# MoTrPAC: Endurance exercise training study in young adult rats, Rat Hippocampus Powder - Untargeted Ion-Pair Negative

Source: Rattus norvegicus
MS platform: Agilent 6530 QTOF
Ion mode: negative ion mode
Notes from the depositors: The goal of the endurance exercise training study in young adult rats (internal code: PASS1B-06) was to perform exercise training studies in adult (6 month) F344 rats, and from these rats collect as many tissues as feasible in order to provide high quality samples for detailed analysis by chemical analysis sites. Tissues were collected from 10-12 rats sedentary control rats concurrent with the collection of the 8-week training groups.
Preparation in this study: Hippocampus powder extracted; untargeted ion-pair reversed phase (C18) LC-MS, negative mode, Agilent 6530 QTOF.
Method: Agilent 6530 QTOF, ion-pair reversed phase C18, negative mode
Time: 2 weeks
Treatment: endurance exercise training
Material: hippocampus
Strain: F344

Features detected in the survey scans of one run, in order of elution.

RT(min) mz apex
8.14 217.003 1.3e3
8.14 587.003 1.1e3
8.16 463.010 2.0e3
8.16 699.073 1.7e3
8.16 721.056 1.3e3
8.19 465.985 1.1e3
8.22 1040.038 2.3e3
8.24 955.972 3.6e3
8.24 554.202 1.1e3
8.26 381.009 1.3e3
8.26 505.000 1.3e3
8.31 422.998 1.5e3
8.31 658.261 1.2e3
8.34 130.945 2.1e3
8.34 434.072 2.1e3
8.34 134.047 1.3e3
8.34 299.005 1.2e3
8.37 507.974 1.2e3
8.39 116.929 1.2e3
8.44 59.015 3.2e3
8.47 1169.122 4.7e3
8.49 709.118 5.5e3
8.49 526.028 3.2e3
8.49 819.085 2.5e3
8.49 738.085 2.1e3
8.49 670.092 2.1e3
8.49 1118.082 2.0e3
8.49 953.142 1.8e3
8.49 516.048 1.8e3
8.49 319.038 1.7e3
8.49 1087.151 1.4e3
8.49 809.059 1.2e3
8.49 430.064 1.1e3
8.51 1065.170 4.2e3
8.51 731.078 3.1e3
8.51 1080.138 2.6e3
8.51 62.386 1.7e3
8.51 1077.180 1.5e3
8.51 62.973 1.4e3
8.51 63.135 1.4e3
8.51 53.003 1.4e3
8.51 576.074 1.3e3
8.51 52.854 1.2e3
8.52 61.617 3.3e3
8.52 78.961 2.7e3
8.52 62.173 2.4e3
8.52 61.776 2.3e3
8.52 80.684 2.2e3
8.52 81.872 2.1e3
8.52 102.238 2.1e3
8.52 125.798 1.7e3
8.52 1013.163 1.7e3
8.52 91.700 1.6e3
8.52 81.812 1.6e3
8.52 588.150 1.6e3
8.52 443.985 1.6e3
8.52 60.826 1.5e3
8.52 472.086 1.5e3
8.52 103.677 1.4e3
8.52 60.274 1.4e3
8.52 60.195 1.4e3
8.54 59.909 4.3e3
8.54 888.632 4.1e3
8.54 60.010 4.1e3
8.54 61.063 3.9e3
8.54 60.038 3.8e3
8.54 59.880 3.8e3
8.54 61.697 3.1e3
8.54 59.854 3.1e3
8.54 59.802 3.0e3
8.54 79.267 3.0e3
8.54 124.247 2.8e3
8.54 61.169 2.6e3
8.54 885.624 2.6e3
8.54 89.744 2.5e3
8.54 61.221 2.4e3
8.54 79.209 2.4e3
8.54 100.744 2.2e3
8.54 89.836 2.2e3
8.54 100.809 2.0e3
8.54 100.678 1.9e3
8.54 102.107 1.8e3
8.54 79.150 1.8e3
8.54 74.232 1.7e3
8.54 102.304 1.7e3
8.54 60.748 1.6e3
8.54 107.579 1.5e3
8.54 125.941 1.4e3
8.54 61.381 1.3e3
8.54 80.743 1.3e3
8.54 361.074 1.3e3
8.54 106.439 1.2e3
8.54 1054.199 1.1e3
8.54 144.301 1.1e3
8.56 61.116 4.3e3
8.56 60.117 3.9e3
8.56 80.565 2.5e3
8.56 62.334 2.2e3
8.56 61.010 2.2e3
8.56 80.624 2.2e3
8.56 91.795 2.1e3
8.56 102.174 2.0e3
8.56 1097.103 2.0e3
8.56 89.651 2.0e3
8.56 666.104 1.8e3
8.56 63.536 1.8e3
8.56 100.615 1.6e3
8.56 91.888 1.5e3
8.56 60.956 1.5e3
8.56 80.446 1.4e3
8.56 100.873 1.4e3
8.56 81.992 1.3e3
8.56 126.580 1.3e3
8.56 60.905 1.2e3
8.56 149.726 1.1e3
8.56 108.580 1.0e3
8.57 1070.149 4.2e3
8.57 1059.157 3.7e3
8.57 368.038 3.4e3
8.57 461.996 2.9e3
8.57 63.374 2.4e3
8.57 62.227 2.2e3
8.57 61.856 2.2e3
8.57 63.293 2.2e3
8.57 62.281 2.1e3
8.57 707.136 1.9e3
8.57 65.233 1.7e3
8.57 63.616 1.6e3
8.57 75.137 1.4e3
8.57 51.228 1.3e3
8.57 62.494 1.3e3
8.57 93.863 1.2e3
8.57 61.962 1.2e3
8.57 61.739 1.1e3
8.57 820.997 1.1e3
8.59 444.029 5.4e3
8.59 794.060 3.8e3
8.59 899.623 3.7e3
8.59 63.454 3.7e3
8.59 1160.140 3.7e3
8.59 896.617 3.3e3
8.59 1084.648 2.8e3
8.59 1098.100 2.4e3
8.59 797.103 2.4e3
8.59 1092.128 2.2e3
8.59 897.117 1.7e3
8.59 67.033 1.5e3
8.59 64.584 1.4e3
8.59 52.927 1.4e3
8.59 466.014 1.3e3
8.59 884.285 1.2e3
8.59 103.811 1.2e3
8.59 65.152 1.1e3
8.59 65.071 1.1e3
8.59 54.502 1.1e3
8.61 504.045 4.3e3
8.61 1096.102 3.9e3
8.61 1081.139 3.4e3
8.61 1182.121 2.6e3
8.61 792.089 2.5e3
8.61 1081.639 2.2e3
8.61 749.038 1.9e3
8.61 410.054 1.6e3
8.61 1057.179 1.5e3
8.61 710.116 1.3e3
8.61 939.103 1.2e3
8.61 463.994 1.2e3
8.61 907.609 1.2e3
8.61 1140.103 1.1e3
8.62 450.041 5.3e3
8.62 813.073 4.3e3
8.62 513.037 4.2e3
8.62 546.065 4.1e3
8.62 1106.129 3.4e3
8.62 1163.106 3.1e3
8.62 529.002 2.1e3
8.62 1101.119 2.1e3
8.62 586.047 2.0e3
8.62 453.015 1.9e3
8.62 942.114 1.7e3
8.62 507.020 1.7e3
8.62 1120.081 1.2e3
8.62 544.000 1.0e3
8.64 532.044 4.5e3
8.64 516.011 3.8e3
8.64 606.086 3.5e3
8.64 835.059 2.1e3
8.64 1185.090 2.0e3
8.64 608.030 1.9e3
8.64 535.019 1.9e3
8.64 937.091 1.8e3
8.64 822.058 1.6e3
8.64 879.041 1.5e3
8.64 915.110 1.4e3
8.64 589.021 1.0e3
8.64 1198.088 1.0e3
8.66 885.057 3.5e3
8.66 568.043 1.4e3
8.66 1191.107 1.2e3
8.66 1096.284 1.1e3
